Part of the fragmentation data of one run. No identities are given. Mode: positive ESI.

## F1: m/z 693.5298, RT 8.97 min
115.1123	37
117.0904	32
173.1532	100
175.1336	16
231.1967	38
233.1765	23
371.2393	19
427.3002	14
429.2829	14
487.3213	14

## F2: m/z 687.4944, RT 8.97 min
115.1113	44
117.0904	48
173.1549	100
231.1956	28
311.2212	35
371.2402	28
401.2292	33
429.2701	40
685.5004	57
687.4855	34

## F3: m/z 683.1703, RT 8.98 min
115.1120	62
117.0902	65
173.1537	95
175.1319	35
231.1964	64
289.2370	39
399.2147	31
401.2292	100
429.2657	50
680.4723	27

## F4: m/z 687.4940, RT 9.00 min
115.1114	37
117.0912	43
173.1535	100
371.2361	29
401.2301	34
402.2302	22
429.2737	42
685.4591	22
685.5048	45
687.4849	35

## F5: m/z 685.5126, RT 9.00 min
115.1122	45
117.0902	36
173.1534	100
231.1956	29
233.1751	28
311.2203	25
371.2408	26
401.2305	84
429.2710	27
683.4777	40

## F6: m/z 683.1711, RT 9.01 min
115.1113	31
117.0915	27
173.1534	89
231.1963	34
233.1756	20
371.2455	23
401.2306	100
402.2357	25
429.2713	18
679.4543	19

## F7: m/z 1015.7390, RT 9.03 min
115.1119	37
117.0908	23
173.1549	100
174.1566	17
175.1339	22
231.1935	28
233.1772	14
243.1742	17
347.2768	19
1015.7406	29

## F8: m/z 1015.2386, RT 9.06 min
115.1128	45
117.0924	44
173.1538	100
175.1333	15
214.1575	17
231.1966	29
233.1749	15
371.2368	18
1013.7223	14
1015.2358	25

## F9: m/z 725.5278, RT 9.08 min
115.1118	54
117.0918	36
173.1540	100
175.1321	17
214.1559	19
231.1953	40
369.2601	19
371.2405	20
429.2805	17
487.3258	17

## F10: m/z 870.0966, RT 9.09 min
87.0443	100
203.1264	48
204.1297	24
255.1559	22
533.3335	27
585.3448	23
666.4490	22
867.6026	37
868.5623	21
870.0911	23

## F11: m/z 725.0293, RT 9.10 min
115.1115	42
117.0908	48
173.1535	100
231.1957	35
289.2377	18
311.2185	19
369.2616	20
371.2392	29
429.2822	22
485.3433	17

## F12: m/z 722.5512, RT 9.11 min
115.1118	43
117.0914	28
173.1540	100
174.1574	11
175.1337	18
231.1957	23
369.2611	16
371.2394	13
387.2715	14
429.2808	20

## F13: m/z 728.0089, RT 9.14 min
115.1124	3
173.1540	5
214.1554	1
231.1973	2
371.2402	1
429.2841	1
724.8331	1
725.1697	2
725.5062	2
728.0096	100

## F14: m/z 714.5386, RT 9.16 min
115.1120	53
117.0921	23
173.1533	100
174.1590	30
233.0795	19
233.1717	24
371.2438	30
429.2831	22
645.4449	42
646.4482	21

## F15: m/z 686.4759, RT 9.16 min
115.1128	12
173.1552	28
231.1920	12
369.2615	7
401.2266	21
403.2478	11
429.2802	10
487.3262	7
543.3930	7
686.4755	100

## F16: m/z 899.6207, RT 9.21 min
87.0455	100
117.0906	39
175.1355	52
203.1287	80
233.1740	40
261.1697	31
417.2384	34
897.6072	38
897.6804	34
899.6172	93

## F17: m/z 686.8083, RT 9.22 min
115.1113	10
173.1544	32
231.1978	10
311.2237	11
401.2302	16
403.2441	13
573.4610	8
679.4600	10
683.4741	8
686.8100	100

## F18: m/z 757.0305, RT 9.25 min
115.1111	5
117.0911	3
173.1531	12
174.1554	3
231.1942	4
233.1740	5
289.2356	2
371.2350	3
503.3511	3
757.0287	100

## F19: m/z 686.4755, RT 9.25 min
115.1133	7
173.1535	18
231.1954	7
401.2300	39
402.2315	14
403.2460	17
427.3079	8
429.2814	9
684.4909	7
686.4768	100

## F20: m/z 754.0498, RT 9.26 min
115.1116	66
117.0909	32
173.1539	100
227.2018	42
231.1956	55
233.1769	25
369.2641	29
371.2418	30
429.2834	32
485.3468	23

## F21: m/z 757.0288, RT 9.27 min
115.1110	4
117.0909	2
173.1539	14
185.1327	2
214.1544	3
231.1957	6
311.2172	2
487.3204	2
543.3849	2
757.0290	100

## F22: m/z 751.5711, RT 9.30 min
115.1115	27
117.0901	38
173.1544	100
231.1951	27
233.1751	20
289.2363	14
369.2625	16
371.2401	13
429.2770	15
487.3233	13

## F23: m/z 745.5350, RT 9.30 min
115.1119	42
117.0910	38
173.1534	100
175.1321	21
231.1962	56
233.1712	26
369.2579	23
485.3397	19
742.5339	22
743.5275	51

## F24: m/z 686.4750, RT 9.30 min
115.1128	10
117.0929	8
173.1526	11
311.2188	8
371.2431	8
401.2299	100
402.2338	26
403.2345	8
683.4874	7
686.4786	74

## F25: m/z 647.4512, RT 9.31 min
115.0773	13
117.0892	15
175.1318	11
211.0982	14
391.2070	21
447.2941	16
467.3088	11
505.3328	11
645.4716	53
647.4505	100

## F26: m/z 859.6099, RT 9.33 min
157.1235	71
233.1770	64
409.2663	75
438.2936	63
447.2944	100
525.3464	67
554.8730	74
584.3920	71
621.4187	70
857.5916	67

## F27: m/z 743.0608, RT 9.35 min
115.1130	33
117.0927	17
173.1548	100
231.1953	20
233.1768	30
369.2622	21
371.2419	24
485.2862	39
740.5521	18
741.5397	31

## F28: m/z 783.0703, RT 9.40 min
115.1109	39
117.0919	35
173.1532	100
231.1961	25
233.1736	25
267.1684	25
313.1967	26
429.2801	26
487.3268	26
501.2829	28

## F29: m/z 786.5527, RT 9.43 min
115.1116	11
117.0916	4
173.1549	12
174.1570	7
214.1584	4
231.1944	8
371.2425	4
501.2812	5
783.5713	6
786.5508	100

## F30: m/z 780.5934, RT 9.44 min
115.1122	29
117.0898	15
173.1532	100
175.1323	15
185.1325	10
231.1952	29
233.1759	15
255.1584	13
369.2612	10
371.2404	13

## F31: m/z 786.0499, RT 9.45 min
115.1116	4
117.0912	2
173.1543	11
174.1593	2
231.1963	4
311.2197	2
369.2635	2
371.2401	2
429.2797	3
786.0494	100

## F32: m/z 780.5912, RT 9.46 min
115.1115	43
117.0918	17
173.1548	100
175.1331	15
231.1954	59
233.1739	27
289.2369	13
369.2611	13
371.2409	13
429.2835	15

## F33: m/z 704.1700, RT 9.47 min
117.0912	45
173.1542	100
231.1964	57
255.1206	45
408.2784	46
429.2851	81
563.3842	46
701.4772	47
702.0208	46
702.5341	49

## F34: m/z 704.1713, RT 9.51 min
115.1116	57
117.0907	64
173.1546	100
214.1539	35
231.1943	48
369.2600	55
371.2443	32
429.2843	60
485.3466	35
701.5140	38

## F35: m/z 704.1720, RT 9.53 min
115.1119	81
117.0905	45
173.1552	100
231.1963	55
233.1742	31
371.2405	43
429.2856	28
485.3474	32
561.3932	26
601.4413	30

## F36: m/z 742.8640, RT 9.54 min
115.1147	47
173.1543	100
231.1926	90
233.1724	41
272.2017	46
289.2339	35
411.3710	34
429.2636	63
483.2895	35
740.5106	36

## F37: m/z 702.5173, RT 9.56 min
115.1133	32
117.0917	28
173.1555	100
175.1334	25
231.1942	25
233.1753	23
289.2421	23
313.1971	23
401.2305	27
402.2339	24

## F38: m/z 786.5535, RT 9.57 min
173.1555	24
231.1964	11
297.2843	9
305.2584	10
501.2817	12
502.2863	14
782.5709	9
783.5417	12
784.5422	10
786.5571	100

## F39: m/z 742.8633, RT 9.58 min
115.1113	59
117.0921	47
173.1522	100
231.1953	39
233.1745	42
369.2632	31
371.2402	33
485.2915	32
607.4618	33
739.5446	36

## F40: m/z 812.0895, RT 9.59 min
115.1116	53
117.0913	28
173.1535	100
231.1985	86
233.1777	39
427.3034	30
429.2852	38
487.3208	29
501.2744	41
679.4569	45

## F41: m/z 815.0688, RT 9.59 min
117.0905	9
173.1524	14
233.1752	5
485.3442	5
505.3204	9
543.3860	5
737.4833	5
795.5461	6
812.5851	5
815.0696	100

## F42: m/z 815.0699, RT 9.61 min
115.1116	5
117.0900	6
173.1540	23
231.1953	6
369.2620	4
371.2386	4
543.3901	4
812.0896	5
812.5871	5
815.0694	100

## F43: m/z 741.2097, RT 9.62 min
115.1132	22
117.0902	29
173.1535	100
175.1334	21
185.1352	27
231.1947	38
233.1752	27
255.1529	21
371.2453	22
737.4995	22

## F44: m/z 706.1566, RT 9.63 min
115.1117	25
117.0932	10
173.1536	23
387.2731	10
389.2535	10
429.2847	13
443.3008	13
525.3565	10
703.5167	15
706.1563	100

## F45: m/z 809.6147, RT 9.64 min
115.0765	17
115.1115	49
117.0916	26
173.1549	100
175.1319	20
231.1959	51
233.1756	33
283.2622	16
369.2599	15
371.2409	26

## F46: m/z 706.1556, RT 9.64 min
115.1122	19
173.1537	31
231.1946	9
309.2695	8
371.2405	9
427.3092	9
429.2775	8
430.2849	8
703.5111	12
706.1552	100

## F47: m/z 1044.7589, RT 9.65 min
115.0757	29
115.1147	30
159.1349	26
173.1534	100
231.1952	47
233.1743	69
371.2444	34
446.3115	26
543.3855	28
1044.7539	24

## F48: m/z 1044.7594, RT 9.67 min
115.1107	27
173.1544	100
174.1578	24
214.1581	29
231.1969	48
233.1736	33
289.2379	23
330.2350	24
371.2375	22
1044.7550	36

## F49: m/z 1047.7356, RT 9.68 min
115.1116	12
116.1179	10
117.0912	16
173.1540	34
429.2811	14
1044.2466	19
1044.7534	20
1045.2493	10
1045.7548	15
1047.7371	100

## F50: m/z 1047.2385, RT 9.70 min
117.0912	12
173.1542	29
174.1584	9
231.1953	14
232.2036	9
307.2401	8
1044.2623	10
1044.7528	12
1045.7136	8
1047.2384	100

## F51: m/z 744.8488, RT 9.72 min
87.0427	13
115.1111	13
173.1536	53
231.1996	22
428.2964	17
429.2729	20
741.5248	11
741.5785	19
742.5784	24
744.8481	100

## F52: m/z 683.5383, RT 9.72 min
117.0907	21
175.1312	10
191.1110	9
255.1608	9
291.2254	10
313.1956	9
389.2533	10
403.2476	10
467.3052	9
683.5450	100

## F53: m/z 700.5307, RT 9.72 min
117.0910	53
173.1542	100
175.1322	42
231.1938	36
233.1738	45
401.2303	27
503.3468	24
679.4527	26
697.5464	36
698.5651	39

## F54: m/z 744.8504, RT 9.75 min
115.1107	16
173.1528	48
174.1630	10
255.1581	14
281.2494	18
370.2515	11
371.2416	11
403.2435	19
741.5853	25
744.8540	100

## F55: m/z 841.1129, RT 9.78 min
115.1101	31
117.0923	44
173.1535	100
175.1340	46
231.1975	34
233.1729	34
371.2402	42
438.2921	34
837.6346	55
838.6406	79

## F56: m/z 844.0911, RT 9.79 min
115.1116	12
117.0918	15
173.1532	29
233.1769	13
583.3859	13
841.5833	31
841.9126	39
842.2447	16
842.5776	11
844.0933	100

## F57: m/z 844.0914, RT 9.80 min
117.0905	7
173.1545	13
231.1966	7
232.1996	7
233.1750	6
841.5910	23
841.9156	22
842.2495	16
842.5833	13
844.0901	100

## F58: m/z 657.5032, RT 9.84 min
317.1731	100
318.1740	20
361.2368	13
373.2345	14
375.2453	15
587.4567	15
636.9291	11
654.5339	20
655.5171	11
657.5027	33

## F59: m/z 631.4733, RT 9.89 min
209.0798	100
210.0839	7
319.1890	8
320.1916	8
321.2010	9
347.2205	54
348.2218	12
467.8357	7
629.4905	14
631.4688	43

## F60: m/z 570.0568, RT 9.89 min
173.1494	12
261.1414	11
295.8961	20
387.2693	14
389.2387	12
408.2761	13
483.3217	12
496.3277	14
567.8608	12
570.0566	100

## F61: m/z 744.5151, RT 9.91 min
173.1535	21
185.1339	9
255.1552	8
307.2631	25
308.2651	9
379.2547	8
429.2835	12
610.4178	8
741.5847	16
744.5175	100

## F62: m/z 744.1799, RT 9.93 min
93.0717	14
173.1532	25
231.1906	18
307.2640	52
308.2722	20
341.2298	12
379.2561	12
741.5802	26
742.5854	18
744.1854	100

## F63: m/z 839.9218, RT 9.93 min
99.0812	50
115.1114	51
117.0895	57
173.1535	100
175.1333	65
467.3150	66
496.3255	55
583.9059	59
612.4055	53
796.5405	54

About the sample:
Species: Homo sapiens
Acquired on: maXis
Study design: Skin swab metabolomics from transplant recipients on immunosuppressant therapy. Swabs were taken from face, hand and axilla at two visits (clinic ). The design supports comparing body sites within the same subjects.
Clinical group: transplant recipients, chronic illness
Time: lab visit
Side: Right
Treatment: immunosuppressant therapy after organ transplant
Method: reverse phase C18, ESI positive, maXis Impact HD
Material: hand skin swab
Extract: methanol 100%
Dataset: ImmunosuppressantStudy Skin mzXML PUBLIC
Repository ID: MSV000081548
